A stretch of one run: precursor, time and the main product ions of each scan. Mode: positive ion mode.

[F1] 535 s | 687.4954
big peaks [above 33% of base peak]: 214.154 173.152 185.133 115.111 243.176 81.030 231.194
mid-size peaks [8-33%]: 272.198 117.090 429.274 685.507 289.236 347.285 543.385 233.171 175.133 331.232 101.095 272.703 159.139 269.719 371.240 301.217 215.155 687.504 309.279 684.504 191.160

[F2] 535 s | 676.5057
big peaks [above 33% of base peak]: 117.091 175.133 173.152 115.110 233.172
mid-size peaks [8-33%]: 291.215 674.471 174.157 673.462 674.638 115.073 231.196 232.187 99.080 674.513 116.118 407.296 282.273 676.507 251.193 425.306 137.104 283.261 673.399 674.977 116.078
small peaks [below 8%]: 131.066 234.174

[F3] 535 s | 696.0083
big peaks [above 33% of base peak]: 693.966 693.468 694.464 696.018
mid-size peaks [8-33%]: 243.180 115.110 692.956 339.232 283.258 214.157 505.328 330.238 679.471 387.230 309.277 691.924 93.073 173.148 323.094 693.597 670.028
small peaks [below 8%]: 694.182

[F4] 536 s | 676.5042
big peaks [above 33% of base peak]: 117.090 175.131 115.110 173.151 233.172 673.464 291.217 231.196
mid-size peaks [8-33%]: 115.075 674.466 232.201 174.145 673.950 267.109 407.309 676.499 101.094 323.031 133.093 176.103 204.162 674.776
small peaks [below 8%]: 99.082 171.141 309.267 161.134 234.179 290.234

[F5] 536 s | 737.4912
big peaks [above 33% of base peak]: 737.491
mid-size peaks [8-33%]: 735.531
small peaks [below 8%]: 309.275 735.494 307.252 264.246 734.477 133.084 367.349 135.114 734.567 141.095 153.136 733.554 175.117 725.493 735.227 605.427 717.475 245.229 485.288 562.338 393.231 647.423 684.247 693.477 734.921

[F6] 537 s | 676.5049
big peaks [above 33% of base peak]: 117.090 175.133 115.111 173.151
mid-size peaks [8-33%]: 233.173 291.213 174.156 674.451 176.137 99.082 673.459 101.097 349.254 231.194 676.513
small peaks [below 8%]: 283.265 674.656 407.296 673.502 116.112 465.342 231.168 115.077 673.419 674.513 466.348 408.307 261.209

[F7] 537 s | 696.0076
big peaks [above 33% of base peak]: 693.470 693.966 696.008 694.470
mid-size peaks [8-33%]: 309.277 173.151 692.460 214.155 272.197 692.960 307.262 301.218 233.173 243.173 693.759 115.113 117.090 283.266 688.009 185.135 121.098 688.517 272.697 682.479 687.502
small peaks [below 8%]: 277.183 81.068

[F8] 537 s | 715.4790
big peaks [above 33% of base peak]: 715.480
mid-size peaks [8-33%]: 309.279 713.494
small peaks [below 8%]: 713.446 712.559 115.078 283.263 177.112 713.948 272.196 260.238 713.867 173.153 219.226 408.815 150.136 469.750 283.115 291.216 713.725 133.081 711.986 200.141 308.260 632.357 443.267 449.242 694.441

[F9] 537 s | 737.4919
big peaks [above 33% of base peak]: 737.492
mid-size peaks [8-33%]: 309.283 735.483
small peaks [below 8%]: 735.976 307.256 734.514 717.987 735.033 133.086 238.123 117.091 734.258 734.964 262.256 265.248 679.490 699.512 121.099 310.284 245.190 718.503 733.489 735.347 250.199 650.921 703.195 157.159 177.128

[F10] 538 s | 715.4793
big peaks [above 33% of base peak]: 715.480
mid-size peaks [8-33%]: 713.494 309.274 713.950 713.561
small peaks [below 8%]: 713.443 133.086 712.967 712.481 173.150 233.174 712.558 375.199 422.268 307.263 93.070 174.155 658.117 195.809 272.197 283.262 180.092 214.152 323.258 711.471 711.978 310.281 713.360

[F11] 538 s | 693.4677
big peaks [above 33% of base peak]: 693.467
mid-size peaks [8-33%]: 309.276 691.496 243.172 81.030 115.110 117.090 330.238
small peaks [below 8%]: 214.157 690.481 263.239 307.260 690.452 657.451 173.155 272.193 99.081 185.133 283.261 310.280 231.196 687.522 561.475 301.220 367.360

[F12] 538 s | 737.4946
big peaks [above 33% of base peak]: 737.493
mid-size peaks [8-33%]: 307.267 309.275
small peaks [below 8%]: 735.538 718.004 734.517 735.464 310.283 735.040 735.969 698.466 735.015 283.262 125.091 656.029 167.107 311.292 230.077 717.572 485.301 245.222 439.284 567.312 95.088 302.200 323.262 733.988 479.251

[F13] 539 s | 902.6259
big peaks [above 33% of base peak]: 902.618
mid-size peaks [8-33%]: 900.641 899.691 900.156 899.612
small peaks [below 8%]: 900.074 901.079 679.455 571.332 900.252 899.545 781.520 311.303 800.451 105.072 281.083 532.321 367.284 389.777 447.810 484.304 543.381 900.382 773.452 541.287 899.114 215.084 669.435

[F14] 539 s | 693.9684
big peaks [above 33% of base peak]: 693.965
mid-size peaks [8-33%]: 691.485 307.265 173.157 231.196 311.287 115.113 675.830 81.029 309.272 690.980
small peaks [below 8%]: 135.113 214.151 599.519 687.995 371.257 210.129 195.125 283.058 690.699 309.242 277.178 475.837 686.823 690.502

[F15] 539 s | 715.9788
big peaks [above 33% of base peak]: 715.979 714.470
mid-size peaks [8-33%]: 309.275 713.507 267.177
small peaks [below 8%]: 323.262 115.109 712.971 433.213 467.822 712.431 713.967 307.266 81.030 310.289 475.391 673.456 688.032 151.079 111.079 712.564 173.148 417.229 301.723 132.097 185.132 302.209 679.467

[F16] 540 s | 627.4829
big peaks [above 33% of base peak]: 627.481 624.034
mid-size peaks [8-33%]: 625.038
small peaks [below 8%]: 623.934 624.139 625.335 542.011 625.418 170.120 81.032 625.474 624.462 246.915 317.170 262.126 353.962 559.033 209.968 289.939 477.993 123.121 377.948 123.093 212.121 422.389 213.106 622.013 625.271

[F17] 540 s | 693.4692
big peaks [above 33% of base peak]: 693.471
mid-size peaks [8-33%]: 691.509 690.477 691.454 309.282 691.401 185.135 173.154
small peaks [below 8%]: 214.156 690.540 690.979 311.300 688.482 399.272 653.315 610.888 674.324 632.451 283.255 308.714 405.218 203.155 402.171 411.362 118.093

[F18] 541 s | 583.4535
big peaks [above 33% of base peak]: 583.455
mid-size peaks [8-33%]: 581.434 558.009
small peaks [below 8%]: 580.578 99.051 125.993 282.278 580.385 282.253 151.116 580.351 274.933 307.267 411.967 581.573 191.059 137.105 301.163 146.017 193.085 89.063 537.305 581.288 263.241 418.258 581.882 416.191 501.450

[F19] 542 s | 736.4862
big peaks [above 33% of base peak]: 736.483
mid-size peaks [8-33%]: 734.515 733.539 309.278 733.501 732.521 734.027 307.268 734.577
small peaks [below 8%]: 283.259 733.457 429.264 699.007 725.506 133.086 708.121 181.122 241.111 678.451 690.506 696.911 734.466 323.249 460.283 81.068 252.159 327.163 389.086

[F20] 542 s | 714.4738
big peaks [above 33% of base peak]: 714.475
mid-size peaks [8-33%]: 214.156 117.089 711.491 310.281 133.086 710.992 711.444 712.484 712.771 101.096 710.583 309.272 487.337 656.462
small peaks [below 8%]: 293.690 388.273 173.151 283.191 428.241 712.589 308.283 712.331 308.264 313.171 395.013 637.295 158.114

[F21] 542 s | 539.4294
big peaks [above 33% of base peak]: 539.426
mid-size peaks [8-33%]: 282.279 369.242
small peaks [below 8%]: 537.420 147.113 283.281 187.072 281.279 203.040 475.153 200.180 238.249 161.132 182.041 295.181 324.164 432.391 181.080 255.038 537.341 537.531 257.043 311.299 412.300 537.189 250.253 347.165 530.291

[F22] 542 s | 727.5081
big peaks [above 33% of base peak]: 727.511
mid-size peaks [8-33%]: 724.982 725.991 724.496 723.979 173.152
small peaks [below 8%]: 175.150 311.292 725.329 471.337 725.040 725.393 593.311 403.231 199.138 262.265 671.946 695.395 323.297 724.729 166.134 183.078 108.083 215.155 674.447 685.427 694.462 725.512

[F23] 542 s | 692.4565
big peaks [above 33% of base peak]: 692.457 309.279
mid-size peaks [8-33%]: 689.515 690.479 689.974 145.087 689.466 690.438 193.078 429.280 681.999 263.056 658.433 523.227 551.328
small peaks [below 8%]: 499.284 89.062 244.158 215.142 397.075 266.160 383.254 663.375 161.085 309.321

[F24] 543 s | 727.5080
big peaks [above 33% of base peak]: 727.509
mid-size peaks [8-33%]: 725.483 724.495
small peaks [below 8%]: 724.990 724.240 723.480 723.992 725.047 239.150 725.987 133.087 686.439 692.966 724.758 217.105 309.263 419.261 325.283 307.260 99.079 175.139 278.938 388.287 133.062 218.142 301.217 311.232 394.348

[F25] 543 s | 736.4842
big peaks [above 33% of base peak]: 736.485
mid-size peaks [8-33%]: 733.517
small peaks [below 8%]: 467.319 568.321 456.137 622.848 733.992 722.412 733.008 307.249 733.461 734.515 349.117 386.789 495.271 291.256 734.455 309.278 340.225 157.085 441.311 585.405 691.979 147.117 183.097 227.082 371.208 723.886

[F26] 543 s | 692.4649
big peaks [above 33% of base peak]: 692.456
mid-size peaks [8-33%]: 689.500 690.505 309.269 279.235 310.280 690.956 324.260
small peaks [below 8%]: 323.251 511.293 299.241 311.306 689.312 85.099 251.133 637.731 680.889 304.269 525.354 221.137 427.302 525.217 115.110 121.108 153.088 179.098 280.242 319.753

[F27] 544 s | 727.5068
big peaks [above 33% of base peak]: 727.508
small peaks [below 8%]: 725.502 725.034 725.971 724.988 724.484 723.984 687.426 173.156 725.421 214.153 231.199 215.155 115.110 717.036 725.383 309.278 693.442 720.816 724.256 244.171 563.388 516.302 178.990 227.123 725.621 137.103 331.214

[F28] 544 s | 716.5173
big peaks [above 33% of base peak]: 714.473 714.974 214.153
mid-size peaks [8-33%]: 173.153 243.175 115.112 81.031 185.133 272.197 231.195 713.480 301.719 429.281 467.317 309.279 117.090 232.206
small peaks [below 8%]: 387.265 97.096 714.553 157.126 713.535 267.178 427.299 371.234 273.192 713.983 485.339

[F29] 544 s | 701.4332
big peaks [above 33% of base peak]: 701.438 698.487 698.986
mid-size peaks [8-33%]: 173.151 699.512 699.448 117.091 697.967 415.198 657.469 115.107 699.410 680.346 137.063 261.153 418.230 419.221 439.345 79.059 401.226 108.082 698.330 233.176 417.220 699.711 162.991 416.207 421.381

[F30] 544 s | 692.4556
big peaks [above 33% of base peak]: 692.457 309.276
mid-size peaks [8-33%]: 690.494 689.517 690.333 395.398 689.594 682.481 162.131 657.447 666.910 533.446 641.414
small peaks [below 8%]: 377.190 109.103 413.319 184.078 226.161 525.008 650.969 293.130 661.948 283.267 493.254 117.094 131.061 159.136 271.117

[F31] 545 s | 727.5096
big peaks [above 33% of base peak]: 727.507
small peaks [below 8%]: 725.034 725.535 173.151 724.477 723.990 115.112 243.182 309.276 724.758 724.260 725.347 215.147 279.236 725.407 301.215 725.229 702.536 723.576 117.091 387.275 561.365 602.919 671.481 233.210 419.259 724.978 302.206

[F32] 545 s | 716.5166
big peaks [above 33% of base peak]: 714.472 714.972 214.154 173.151 243.176
mid-size peaks [8-33%]: 272.195 115.109 117.090 231.197 185.134 81.029 330.240 311.216 429.278 713.985 175.129 543.383 289.239 445.313 359.257 323.260 174.155 215.154 493.266 713.496 713.111 714.318 485.354

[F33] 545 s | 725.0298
big peaks [above 33% of base peak]: 725.032 722.969 722.498 272.197 173.157 722.456 185.132 723.487 101.094 99.078 134.083 243.174
mid-size peaks [8-33%]: 272.696 721.339 330.234 381.194 214.129 244.158 722.582 718.608 241.205 552.348 553.347 137.106 387.257 712.205 717.030 307.775

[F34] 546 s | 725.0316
big peaks [above 33% of base peak]: 725.023 722.490
mid-size peaks [8-33%]: 723.484 115.114 243.174 721.467 214.154 174.155 185.134 272.196 369.260 723.351 723.123 173.146 231.196 673.929 569.289 717.010 311.222 589.736 721.818 272.696 609.091

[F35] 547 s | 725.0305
big peaks [above 33% of base peak]: 725.030
mid-size peaks [8-33%]: 723.477 173.156 272.190 721.969 185.134 722.487 301.220 721.500 722.561 722.968 708.570 272.697 262.251 723.019 228.134 115.109 261.271 389.272 445.281 302.224 722.395 80.953 721.922 693.485

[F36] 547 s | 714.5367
big peaks [above 33% of base peak]: 243.176 173.152 214.157 115.110 81.031 185.133 231.196
mid-size peaks [8-33%]: 272.194 301.217 429.279 117.089 272.698 233.172 175.129 711.471 387.275 487.329 99.080 359.258 371.247 309.274 488.333 264.174 603.414 619.434 712.134 369.258 712.987

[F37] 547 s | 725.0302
big peaks [above 33% of base peak]: 725.032 115.109 716.515
mid-size peaks [8-33%]: 723.477 722.923 721.452 722.488 621.421 330.251 301.222 117.090 185.155 283.266 81.029 485.344 227.129 685.437 233.176 206.140 101.098 686.739 721.963 243.068 273.194

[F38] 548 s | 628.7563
big peaks [above 33% of base peak]: 628.756
mid-size peaks [8-33%]: 626.432 157.104 626.325 257.101
small peaks [below 8%]: 117.092 625.052 626.045 319.187 227.810 185.115 309.275 331.226 342.222 609.414 624.480 243.170 569.409 626.909 126.090 160.088 195.101 261.136 305.889 360.276 177.130 179.069

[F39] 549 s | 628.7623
big peaks [above 33% of base peak]: 628.762
mid-size peaks [8-33%]: 626.419 175.130 626.332 625.451
small peaks [below 8%]: 311.028 626.919 108.087 215.142 575.835 625.362 453.193 166.089 277.183 213.156 472.136 612.614 244.151 355.062 493.275 626.034 626.493 391.391 447.293 547.698 554.379 311.290 583.887

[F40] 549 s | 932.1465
big peaks [above 33% of base peak]: 932.150
mid-size peaks [8-33%]: 849.069 929.670 929.605
small peaks [below 8%]: 929.169 849.577 847.562 852.066 309.277 255.164 930.169 928.600 87.053 928.912 108.082 825.544 81.031 233.170 928.194 431.315 331.218 504.298 847.092 342.780 215.129 282.148 595.318 843.535

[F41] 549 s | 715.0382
big peaks [above 33% of base peak]: 115.111 173.152 214.155 243.178 185.133 117.089 81.031 272.197
mid-size peaks [8-33%]: 272.703 231.199 233.175 371.233 311.219 283.265 387.273 543.374 369.261 545.371 619.457 174.155 215.155 485.345 562.404 388.272 429.278 601.428 561.407 101.097

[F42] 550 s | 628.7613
big peaks [above 33% of base peak]: 628.760
mid-size peaks [8-33%]: 626.413 626.323 625.323 626.911 439.387
small peaks [below 8%]: 626.957 272.161 625.430 460.282 525.354 361.056 625.458 237.163 511.265 243.164 273.180 87.080 123.082 427.251 302.188 276.272 456.229

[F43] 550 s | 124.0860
big peaks [above 33% of base peak]: 124.086
small peaks [below 8%]: 83.058

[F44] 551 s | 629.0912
big peaks [above 33% of base peak]: 629.094
mid-size peaks [8-33%]: 627.439 273.185 117.089
small peaks [below 8%]: 626.912 626.416 175.130 627.388 626.304 199.092 627.303 625.535 149.146 627.512 284.720 323.047 390.375 625.438 255.157 175.071 615.055 210.101 576.841 267.174 554.364 625.481 372.226 627.096

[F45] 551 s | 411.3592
big peaks [above 33% of base peak]: 411.365
mid-size peaks [8-33%]: 93.069 135.116 82.946 184.024 409.264
small peaks [below 8%]: 214.247 195.041 137.093 290.217 391.164 201.123 105.071 115.959 173.172 193.088 409.102 173.133 229.179 394.414 207.213 271.207 392.325 241.193 277.114 394.826 409.382 165.085

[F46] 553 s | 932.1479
big peaks [above 33% of base peak]: 932.143
mid-size peaks [8-33%]: 929.653 928.649 929.154 847.567 847.053 115.079
small peaks [below 8%]: 923.817 849.058 215.127 245.158 302.202 675.465 930.188 155.107 927.602 848.551 468.226 848.063 291.981 305.987 853.608 424.945 319.201 523.369 175.135 274.180 930.472

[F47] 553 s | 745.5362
big peaks [above 33% of base peak]: 173.151 743.529 745.540 742.526 743.504 214.153 81.030 486.291 325.271 272.192
mid-size peaks [8-33%]: 231.191 742.155 429.284 564.559 744.005 388.259 225.077 392.268 364.201 372.249 494.024 115.110 621.078 699.176 175.106 507.261 624.502 289.185

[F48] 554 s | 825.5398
big peaks [above 33% of base peak]: 823.539 822.031 823.058 822.568 824.022 823.612 570.350 815.076
mid-size peaks [8-33%]: 482.827 757.478 774.448 822.511 386.194 707.152 93.068 792.586 411.334 291.222 823.902 169.161 229.181 610.161 697.366 742.502 803.599 334.776 593.838 139.053

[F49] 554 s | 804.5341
big peaks [above 33% of base peak]: 804.536 801.582
mid-size peaks [8-33%]: 801.061 802.531 802.052 802.688 802.587 803.023 802.890 802.386 800.569 184.078 429.257 309.280 736.038 175.128 469.320 802.125 137.104 309.237 422.281 643.056 483.099 697.977
small peaks [below 8%]: 229.127 540.023 337.306 335.230

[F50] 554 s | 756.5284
big peaks [above 33% of base peak]: 756.532
mid-size peaks [8-33%]: 754.551
small peaks [below 8%]: 754.044 754.485 173.155 309.271 753.464 753.583 726.481 175.132 231.090 243.173 754.401 214.154 330.239 95.082 239.149 323.261 583.908 291.217 753.399 593.343 532.342

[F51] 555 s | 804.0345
big peaks [above 33% of base peak]: 804.030 801.588
mid-size peaks [8-33%]: 801.531 800.526 403.236 802.059 309.278 311.289 517.269 802.027 312.302 799.535 488.322 217.108 262.192 307.261 250.180 205.084 571.380 719.494 759.508 568.329 702.991 625.324 635.359 682.409 779.993 802.158
